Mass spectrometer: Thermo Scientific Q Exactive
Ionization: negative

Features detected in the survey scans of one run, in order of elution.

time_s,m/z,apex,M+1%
184,197.973,2.1e5,-
184,405.900,2.1e5,28
184,89.969,1.7e5,-
185,273.066,3.4e5,-
185,99.009,2.3e5,-
185,301.982,1.4e5,-
185,123.902,1.3e5,-
185,303.979,1.2e5,-
185,227.067,1.2e5,-
185,134.047,4.1e5,-
185,180.078,3.0e5,-
185,371.104,1.9e5,-
185,533.120,1.2e5,-
185,140.976,4.1e5,-
185,259.039,1.3e5,-
186,225.071,1.6e5,-
186,256.039,2.6e5,-
186,248.979,1.4e5,-
187,75.008,7.4e5,-
187,195.976,4.4e5,-
187,142.973,3.9e5,-
187,193.979,3.5e5,-
187,116.071,3.0e5,-
187,105.989,2.3e5,-
187,87.972,2.2e5,-
187,116.972,1.8e5,-
187,130.087,5.8e5,7
187,220.971,1.6e5,-
187,144.970,1.3e5,-
187,111.020,1.2e5,-
188,96.970,5.3e5,-
189,198.954,1.5e5,-
189,115.003,1.2e5,-
189,166.983,1.2e5,-
190,208.934,8.4e5,-
191,250.981,6.6e5,-
191,210.931,3.4e5,-
191,252.978,3.0e5,-
191,196.994,1.8e5,-
191,108.902,1.3e5,-
191,293.028,1.3e5,-
191,406.435,1.7e5,-
192,96.922,2.3e5,-
193,406.422,1.2e5,-
193,135.894,2.1e5,-
193,300.968,1.5e5,-
193,172.958,1.5e5,-
194,222.990,1.2e5,-
194,312.908,1.3e5,27
195,136.891,5.2e5,-
197,278.975,2.3e5,-
198,175.001,3.1e5,-
198,265.037,1.9e5,-
198,173.004,8.2e5,-
199,275.981,1.4e5,-
200,305.056,2.9e5,-
200,225.051,1.2e5,-
201,276.978,6.1e5,-
201,216.981,2.3e5,-
201,341.032,1.9e5,-
202,515.287,9.3e5,-
202,840.531,4.3e5,-
202,868.605,1.2e5,-
203,865.577,2.3e5,-
204,840.575,7.9e5,55
204,864.574,4.2e5,-
204,818.530,3.2e5,40
204,866.588,1.5e5,-
204,816.530,7.8e5,-
204,817.578,1.5e5,-
204,516.290,1.2e5,-
206,842.533,1.4e5,-
206,817.534,3.9e5,-
206,792.531,3.3e5,45
206,816.574,3.2e5,-
206,841.534,2.2e5,63
207,530.278,1.6e5,-
207,844.561,1.2e5,-
209,500.277,2.4e5,-
209,464.301,2.3e5,-
209,452.277,1.4e5,26
209,480.309,1.9e5,26
210,558.332,3.6e5,27
211,169.017,1.3e5,-
211,578.301,2.7e5,-
212,241.073,4.6e5,-
212,554.301,1.3e5,-
212,179.038,9.7e5,-
212,406.439,1.3e5,-
212,378.132,4.2e5,29
212,108.996,2.4e5,-
212,409.177,2.2e5,-
213,442.143,5.1e5,31
213,849.317,2.5e5,51
213,478.120,1.3e5,-
213,179.038,9.2e5,-
213,405.906,5.3e5,29
213,407.434,1.5e5,-
214,406.427,5.3e5,25
215,366.161,5.2e5,26
